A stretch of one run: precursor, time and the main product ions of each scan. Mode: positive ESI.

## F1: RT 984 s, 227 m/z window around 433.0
55.0546:100 57.0702:25 67.0544:29 69.0700:22 71.0856:14 79.0591:14 81.0773:28 82.0727:9 83.0567:9 83.0931:35 85.1080:7 91.0595:19 93.0742:10 95.0899:23 97.1046:11 98.9876:27 100.0792:9 100.1156:65 105.0712:8 107.0505:13 109.1013:16 111.0441:11 111.1169:9 123.1169:9 182.1542:12 210.1491:16 227.1755:7 433.3656:8

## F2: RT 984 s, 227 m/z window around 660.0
55.0546:24 57.0702:35 59.0495:13 67.0544:13 69.0700:18 70.0653:19 71.0857:21 81.0773:19 83.0931:26 85.1080:14 87.0501:6 91.0596:19 93.0742:7 95.0899:20 97.1046:8 100.1156:100 107.0505:8 109.1013:11 111.0442:13 115.0867:7 128.0707:12 139.0867:7 182.1542:48 209.1651:20 210.1491:32 553.4590:7 575.5040:12 651.5678:13

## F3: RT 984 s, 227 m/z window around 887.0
71.0857:71 73.0470:22 81.0774:44 83.0932:32 85.1081:72 86.1034:38 87.0502:47 89.0660:44 91.0596:43 91.0628:34 93.0743:19 95.0900:53 97.1047:22 101.0623:19 107.0870:19 109.1015:40 115.0756:21 117.0913:21 121.1015:23 123.0919:24 123.1171:20 125.0001:18 128.9538:57 149.0713:21 164.9211:28 167.0558:26 184.0738:100 237.0797:22

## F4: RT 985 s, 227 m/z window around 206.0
51.0233:4 53.0390:6 55.0546:23 57.0702:7 59.0495:7 62.9820:10 65.0388:7 67.0544:8 69.0700:5 78.9992:24 79.0591:7 81.0773:7 83.0931:12 91.0595:10 95.0536:11 95.0899:6 98.9876:13 100.1155:100 101.1179:6 105.0460:4 107.0505:14 149.0235:6 149.0599:4 181.0861:4

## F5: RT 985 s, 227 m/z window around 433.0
55.0546:100 57.0702:27 67.0544:27 69.0700:22 71.0857:12 79.0591:16 81.0773:29 82.0727:9 83.0567:10 83.0931:33 85.1080:9 91.0595:19 93.0742:10 95.0899:25 97.1046:11 98.9877:28 100.0792:8 100.1156:65 105.0712:8 107.0505:12 109.1013:16 111.0442:11 111.1170:9 123.1170:10 182.1542:12 210.1491:16 227.1756:7 343.3073:7

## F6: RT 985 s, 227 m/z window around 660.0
55.0546:23 57.0702:35 59.0495:13 67.0544:13 69.0701:18 70.0653:17 71.0857:19 81.0773:18 83.0931:23 85.1080:12 91.0596:18 93.0742:7 95.0899:19 97.1046:7 100.1156:100 101.1178:6 107.0505:9 109.1013:10 111.0442:13 115.0868:7 128.0707:12 139.0867:7 182.1542:49 209.1651:20 210.1491:33 553.4596:6 575.5041:10 651.5674:12

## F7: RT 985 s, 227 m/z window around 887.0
71.0857:65 73.0470:22 81.0774:40 83.0932:30 85.1081:68 86.1034:38 87.0502:43 89.0659:41 91.0596:43 91.0627:29 93.0743:17 95.0900:49 97.1047:22 101.0622:18 107.0870:18 109.1014:37 115.0756:19 117.0912:19 121.1014:22 123.0919:22 123.1171:18 125.0001:18 128.9537:51 149.0712:22 164.9210:26 167.0558:23 184.0737:100 237.0796:19

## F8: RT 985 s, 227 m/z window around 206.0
51.0234:4 53.0390:6 55.0546:23 57.0702:8 59.0495:6 62.9820:10 65.0388:6 67.0544:7 69.0701:5 78.9992:23 79.0591:7 81.0774:7 83.0932:12 91.0596:9 95.0536:11 95.0900:6 98.9877:12 100.0792:4 100.1156:100 101.1179:6 107.0505:13 111.0207:4 149.0235:5 149.0600:4 181.0860:4

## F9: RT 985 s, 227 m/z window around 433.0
55.0546:100 57.0702:26 67.0544:25 69.0700:21 71.0857:14 79.0591:15 81.0773:30 82.0726:10 83.0567:9 83.0931:35 85.1080:10 91.0595:18 93.0742:10 95.0899:25 97.1046:11 98.9876:29 100.0792:9 100.1156:67 105.0712:8 107.0505:12 109.1013:17 111.0441:10 111.1170:10 123.1169:11 182.1542:14 210.1491:18 343.3069:8 363.3261:9

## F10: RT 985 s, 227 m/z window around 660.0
55.0546:26 57.0702:38 59.0495:15 67.0545:14 69.0701:18 70.0653:18 71.0857:19 81.0774:18 83.0931:27 85.1080:13 91.0595:21 93.0742:8 95.0900:20 97.1047:7 100.1156:100 101.1179:7 107.0505:9 107.0869:7 109.1014:11 111.0442:12 115.0868:7 128.0708:12 139.0868:7 182.1542:50 209.1651:19 210.1491:32 575.5044:11 651.5676:10

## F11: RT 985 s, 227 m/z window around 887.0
71.0857:70 73.0470:23 81.0774:44 83.0932:29 85.1081:72 86.1034:37 87.0502:46 89.0659:43 91.0596:43 91.0627:32 93.0743:16 95.0900:50 97.1047:23 101.0622:19 107.0870:16 109.1014:37 115.0756:19 117.0913:21 121.1014:22 123.0919:21 123.1171:18 125.0001:18 128.9538:54 149.0712:20 164.9210:27 167.0558:24 184.0737:100 237.0797:21

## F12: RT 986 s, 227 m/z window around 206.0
53.0390:6 55.0546:20 57.0702:7 59.0495:5 62.9820:9 65.0388:7 67.0544:7 69.0700:5 78.9992:23 79.0591:8 81.0773:8 83.0931:11 91.0595:9 95.0536:10 95.0900:6 98.9877:13 100.1156:100 101.1179:6 107.0505:14 107.0869:4 149.0235:6 181.0861:5

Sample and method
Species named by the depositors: Air samples (PM2.5)
Mass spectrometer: Q Exactive HF-X
Study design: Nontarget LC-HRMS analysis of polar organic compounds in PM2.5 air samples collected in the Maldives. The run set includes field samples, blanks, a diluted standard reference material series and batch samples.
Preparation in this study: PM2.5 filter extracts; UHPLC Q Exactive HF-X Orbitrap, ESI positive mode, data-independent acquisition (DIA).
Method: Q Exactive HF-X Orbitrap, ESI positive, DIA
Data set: MCOH LC-Orbitrap HRMS ESI+ POC Dataset
Keywords: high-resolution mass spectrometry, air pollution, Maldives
